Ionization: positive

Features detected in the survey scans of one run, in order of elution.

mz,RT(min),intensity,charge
171.155,7.94,7.1e0,-
520.116,7.94,6.1e0,-
153.957,7.96,1.6e1,-
111.972,7.96,1.6e1,-
158.007,7.96,1.4e1,-
102.008,7.96,1.1e1,-
153.128,7.96,1.1e1,-
195.914,7.96,9.1e0,-
126.971,7.98,1.5e1,-
112.516,7.98,9.1e0,-
371.310,7.99,6.1e0,-
156.966,8.01,1.5e1,-
100.458,8.01,9.1e0,-
291.886,8.01,8.1e0,-
100.230,8.01,5.4e0,-
250.869,8.03,1.0e1,-
113.014,8.03,5.5e0,-
142.994,8.04,1.8e1,-
555.138,8.04,1.6e1,-
165.980,8.04,9.1e0,-
183.923,8.06,1.3e1,-
432.010,8.08,1.6e1,-
213.041,8.08,9.1e0,-
181.928,8.09,1.9e1,-
117.933,8.09,1.8e1,-
133.931,8.09,8.1e0,-
106.515,8.09,5.1e0,-
241.882,8.11,2.5e1,-
100.445,8.11,1.0e1,-
252.852,8.11,1.0e1,-
119.960,8.15,2.2e1,-
159.964,8.15,2.0e1,-
110.951,8.15,1.0e1,-
142.987,8.16,2.2e1,-
102.092,8.16,7.1e0,-
153.961,8.18,2.2e1,-
127.038,8.18,1.6e1,-
376.090,8.18,1.5e1,-
102.012,8.18,1.4e1,-
201.008,8.18,9.1e0,-
118.961,8.20,1.1e1,-
114.073,8.20,5.6e0,-
103.963,8.21,1.0e1,-
100.959,8.23,2.7e1,-
185.987,8.23,2.6e1,-
297.079,8.23,2.0e1,-
112.517,8.25,1.7e1,-
183.927,8.25,1.7e1,-
189.928,8.25,1.4e1,-
126.969,8.25,1.1e1,-
109.512,8.25,1.0e1,-
128.035,8.25,1.0e1,-
261.880,8.28,1.3e1,-
106.903,8.28,8.1e0,-
248.868,8.28,6.1e0,-
228.195,8.30,2.2e1,-
258.887,8.32,1.7e1,-
313.907,8.32,1.6e1,-
102.130,8.32,6.1e0,-
159.964,8.35,1.9e1,-
135.970,8.37,2.6e1,-
101.093,8.37,1.3e1,-
260.885,8.37,1.1e1,-
391.808,8.37,7.1e0,-
108.516,8.38,1.9e1,-
330.842,8.38,7.1e0,-
147.933,8.42,2.3e1,-
119.956,8.43,1.9e1,-
116.951,8.43,1.1e1,-
155.973,8.43,1.0e1,-
110.015,8.43,7.1e0,-
124.959,8.45,2.0e1,-
128.031,8.45,9.6e0,-
130.007,8.45,4.9e0,-
155.967,8.47,1.6e1,-
101.071,8.49,1.1e1,-
102.012,8.49,9.2e0,-
100.427,8.49,8.5e0,-
211.430,8.49,6.1e0,-
100.957,8.50,2.5e1,-
153.961,8.50,1.6e1,-
293.875,8.50,1.4e1,-
103.963,8.50,1.1e1,-
161.970,8.52,1.3e1,-
113.016,8.52,1.1e1,-
149.023,8.52,9.1e0,-
432.001,8.52,7.1e0,-
568.258,8.54,2.3e1,-
145.930,8.54,2.2e1,-
250.865,8.54,1.1e1,-
117.932,8.55,1.8e1,-
281.054,8.55,1.7e1,-
302.856,8.55,1.6e1,-
252.857,8.55,1.1e1,-
224.066,8.55,1.0e1,-
199.177,8.55,5.1e0,-
126.963,8.57,2.3e1,-
223.064,8.57,1.9e1,-
184.922,8.57,1.9e1,-
119.958,8.57,1.8e1,-
111.521,8.57,1.5e1,-
256.855,8.57,1.0e1,-
151.094,8.57,9.1e0,-
109.514,8.57,8.1e0,-
100.734,8.57,5.1e0,-
161.966,8.59,1.0e1,-
185.921,8.60,2.3e1,-
124.956,8.60,1.6e1,-
267.898,8.60,1.3e1,-
605.137,8.60,1.2e1,-
244.884,8.60,1.1e1,-
110.977,8.60,1.1e1,-
121.957,8.60,8.1e0,-
163.966,8.60,6.3e0,-
361.776,8.62,6.1e0,-
158.001,8.66,1.9e1,-
102.008,8.66,1.0e1,-
185.986,8.69,2.5e1,-
533.219,8.69,2.1e1,-
410.982,8.69,2.0e1,-
109.026,8.69,1.4e1,-
213.038,8.69,1.3e1,-
608.166,8.69,1.2e1,-
111.116,8.69,1.1e1,-
610.146,8.69,8.1e0,-
304.070,8.69,7.1e0,-
551.230,8.71,2.4e1,-
153.959,8.71,2.1e1,-
127.039,8.71,1.6e1,-
129.123,8.71,1.3e1,-
128.032,8.71,1.1e1,-
171.146,8.71,8.1e0,-
108.515,8.72,1.6e1,-
231.054,8.72,1.3e1,-
479.035,8.72,1.2e1,-
611.163,8.72,8.1e0,-
108.908,8.72,8.1e0,-
185.924,8.74,2.4e1,-
535.134,8.74,1.8e1,-
306.889,8.74,1.4e1,-
149.985,8.74,9.1e0,-
178.990,8.76,2.5e1,-
118.962,8.76,1.3e1,-
258.885,8.76,1.3e1,-
272.875,8.79,1.3e1,-
432.007,8.79,1.2e1,-
313.908,8.79,1.2e1,-
211.433,8.79,5.1e0,-
479.025,8.84,1.5e1,-
293.882,8.84,1.2e1,-
108.906,8.84,1.2e1,-
126.968,8.86,1.8e1,-
245.877,8.86,1.5e1,-
298.856,8.86,1.3e1,-
100.379,8.86,1.1e1,-
223.063,8.86,1.0e1,-
301.859,8.89,1.5e1,-
100.360,8.89,1.1e1,-
106.910,8.89,7.1e0,-
109.513,8.89,7.1e0,-
532.127,8.91,9.1e0,-
133.931,8.91,7.1e0,-
181.927,8.93,2.5e1,-
391.281,8.93,1.8e1,-
127.970,8.93,6.1e0,-
158.005,8.94,2.1e1,-
149.932,8.94,1.9e1,-
260.885,8.94,1.7e1,-
100.306,8.94,9.1e0,-
161.972,8.94,7.8e0,-
100.755,8.94,5.1e0,-
178.988,8.96,2.1e1,-
155.973,8.96,1.0e1,-
185.924,8.98,2.5e1,-
293.880,8.98,1.6e1,-
171.152,8.98,9.1e0,-
179.070,8.98,8.1e0,-
188.424,8.98,6.1e0,-
124.958,9.00,2.1e1,-
133.935,9.00,7.1e0,-
408.984,9.00,7.1e0,-
183.926,9.01,1.7e1,-
111.519,9.03,1.9e1,-
155.008,9.03,1.6e1,-
304.861,9.03,1.5e1,-
189.928,9.03,1.5e1,-
236.941,9.03,1.1e1,-
111.966,9.03,1.1e1,-
589.029,9.05,2.0e1,-
102.956,9.05,1.4e1,-
270.875,9.05,8.1e0,-
297.078,9.06,1.8e1,-
202.986,9.06,1.8e1,-
223.991,9.06,1.2e1,-
313.894,9.06,9.1e0,-
163.075,9.06,7.1e0,-
128.030,9.08,1.3e1,-
302.852,9.10,2.0e1,-
174.964,9.10,1.5e1,-
101.217,9.10,4.1e0,-
267.896,9.11,2.0e1,-
591.027,9.11,1.4e1,-
259.861,9.11,9.1e0,-
102.007,9.11,9.1e0,-
487.101,9.13,2.3e1,-
391.281,9.13,1.9e1,-
242.892,9.13,9.1e0,-
135.930,9.13,6.7e0,-
298.860,9.15,9.1e0,-
100.711,9.15,6.1e0,-
245.880,9.17,1.9e1,-
149.021,9.17,1.5e1,-
492.113,9.17,1.4e1,-
178.988,9.18,2.6e1,-
471.243,9.18,2.5e1,-
425.142,9.18,2.4e1,-
390.179,9.18,2.0e1,-
172.973,9.18,1.8e1,-
111.966,9.18,1.1e1,-
109.512,9.18,8.1e0,-
122.072,9.20,2.2e1,-
415.129,9.20,2.0e1,-
237.012,9.20,1.7e1,-
147.065,9.20,1.5e1,-
223.984,9.20,1.0e1,-
433.239,9.22,2.1e1,-
385.166,9.22,1.9e1,-
102.090,9.22,1.7e1,-
515.064,9.22,1.2e1,-
101.070,9.23,1.9e1,-
112.513,9.23,1.1e1,-
149.938,9.25,2.0e1,-
116.968,9.25,1.9e1,-
124.960,9.27,1.9e1,-
161.969,9.27,6.1e0,-
110.972,9.28,1.4e1,-
101.095,9.28,7.1e0,-
146.960,9.28,7.1e0,-
147.941,9.30,2.4e1,-
159.964,9.30,1.5e1,-
185.922,9.32,2.2e1,-
244.893,9.32,1.4e1,-
281.050,9.32,1.1e1,-
153.125,9.32,1.1e1,-
165.990,9.32,1.0e1,-
155.002,9.34,2.0e1,-
247.875,9.34,5.1e0,-
119.959,9.35,2.2e1,-
111.518,9.35,1.5e1,-
100.138,9.35,8.1e0,-
221.084,9.35,7.1e0,-
195.994,9.35,7.1e0,-
411.760,9.35,5.1e0,-
291.880,9.37,1.6e1,-
245.881,9.39,2.3e1,-
153.960,9.39,2.2e1,-
406.763,9.39,5.1e0,-
549.149,9.40,1.0e1,-
149.027,9.40,9.1e0,-
266.886,9.40,8.1e0,-
116.952,9.42,8.5e0,-
289.848,9.42,6.1e0,-
100.842,9.45,8.1e0,-
159.967,9.47,1.6e1,-
179.070,9.47,9.1e0,-
211.429,9.47,6.1e0,-
185.924,9.49,2.5e1,-
306.897,9.49,1.5e1,-
293.886,9.49,9.2e0,-
208.941,9.49,6.1e0,-
202.427,9.51,5.1e0,-
128.952,9.52,2.6e1,-
142.992,9.52,2.5e1,-
149.021,9.52,9.1e0,-
154.999,9.54,1.9e1,-
157.999,9.54,1.8e1,-
153.960,9.54,1.8e1,-
111.969,9.54,1.2e1,-
329.002,9.54,5.8e0,-
106.906,9.54,5.4e0,-
183.927,9.56,1.7e1,-
100.157,9.56,5.1e0,-
260.882,9.57,1.6e1,-
116.966,9.57,1.5e1,-
100.141,9.57,6.8e0,-
258.891,9.59,1.8e1,-
109.967,9.59,1.2e1,-
101.340,9.59,5.3e0,-
133.932,9.59,4.4e0,-
185.984,9.61,2.5e1,-
178.989,9.61,2.1e1,-
149.934,9.61,1.8e1,-
161.973,9.61,1.0e1,-
350.253,9.61,1.0e1,-
110.976,9.64,1.3e1,-
410.780,9.64,9.7e0,-
297.088,9.66,1.8e1,-
156.989,9.66,1.7e1,-
250.866,9.66,1.2e1,-
111.974,9.66,1.1e1,-
155.971,9.66,1.1e1,-
171.149,9.66,8.1e0,-
101.068,9.68,1.7e1,-
126.966,9.68,1.6e1,-
211.433,9.68,1.1e1,-
108.514,9.69,1.5e1,-
116.969,9.69,1.3e1,-
144.961,9.69,1.2e1,-
109.971,9.71,1.6e1,-
313.906,9.71,1.4e1,-
108.908,9.71,8.1e0,-
314.899,9.71,7.1e0,-
131.973,9.73,9.5e0,-
199.177,9.73,9.1e0,-
161.967,9.73,9.1e0,-
110.950,9.73,5.9e0,-
135.968,9.74,2.4e1,-
267.894,9.74,1.7e1,-
118.964,9.74,1.0e1,-
144.985,9.74,7.1e0,-
258.888,9.76,2.2e1,-
297.080,9.76,1.6e1,-
158.005,9.76,1.3e1,-
100.369,9.76,1.1e1,-
114.964,9.78,2.6e1,-
156.992,9.78,1.4e1,-
358.788,9.80,9.4e0,-
147.933,9.81,2.4e1,-
178.993,9.81,2.1e1,-
109.514,9.81,8.1e0,-
106.907,9.81,6.1e0,-
127.965,9.81,5.1e0,-
181.926,9.83,2.4e1,-
159.965,9.83,1.7e1,-
266.886,9.83,9.1e0,-
128.033,9.83,7.1e0,-
189.927,9.85,1.6e1,-
101.096,9.85,7.8e0,-
102.087,9.85,6.1e0,-
185.927,9.86,2.3e1,-
101.071,9.86,1.7e1,-
135.122,9.86,1.2e1,-
286.902,9.86,1.0e1,-
256.911,9.86,8.8e0,-
149.022,9.86,7.1e0,-
153.128,9.88,2.0e1,-
185.990,9.90,2.3e1,-
244.886,9.90,1.6e1,-
146.963,9.90,7.1e0,-
303.882,9.91,1.0e1,-
128.031,9.91,9.1e0,-
210.193,9.91,6.1e0,-
149.937,9.93,1.9e1,-
215.888,9.93,1.0e1,-
256.914,9.93,9.6e0,-
102.010,9.93,7.1e0,-
171.146,9.93,6.1e0,-
160.979,9.93,5.1e0,-
101.653,9.93,5.1e0,-
135.971,9.95,2.4e1,-
189.929,9.95,1.8e1,-
191.181,9.95,1.3e1,-
254.860,9.95,1.2e1,-
100.298,9.95,1.0e1,-
111.119,9.95,5.1e0,-
183.922,9.97,1.3e1,-
281.052,9.98,1.2e1,-
398.786,9.98,6.1e0,-
170.098,9.98,5.1e0,-
223.061,10.00,1.3e1,-
100.469,10.00,9.0e0,-
131.975,10.00,8.1e0,-
119.959,10.02,1.7e1,-
112.519,10.02,9.1e0,-
111.114,10.02,8.1e0,-
254.855,10.02,6.1e0,-
108.515,10.03,1.7e1,-
298.851,10.03,7.4e0,-
156.987,10.05,1.9e1,-
297.083,10.05,1.7e1,-
313.901,10.05,1.6e1,-
257.850,10.05,8.1e0,-
110.976,10.07,1.3e1,-
100.718,10.07,7.1e0,-
101.070,10.08,1.7e1,-
100.406,10.08,1.2e1,-
100.960,10.10,2.0e1,-
126.966,10.10,1.5e1,-
155.968,10.10,1.0e1,-
144.988,10.10,9.7e0,-
161.969,10.14,9.1e0,-
295.899,10.14,8.1e0,-
153.962,10.15,1.5e1,-
131.971,10.15,1.3e1,-
155.005,10.17,1.8e1,-
102.506,10.17,1.8e1,-
245.879,10.19,2.5e1,-
100.129,10.19,9.1e0,-
100.376,10.19,9.1e0,-
337.231,10.20,2.7e1,-
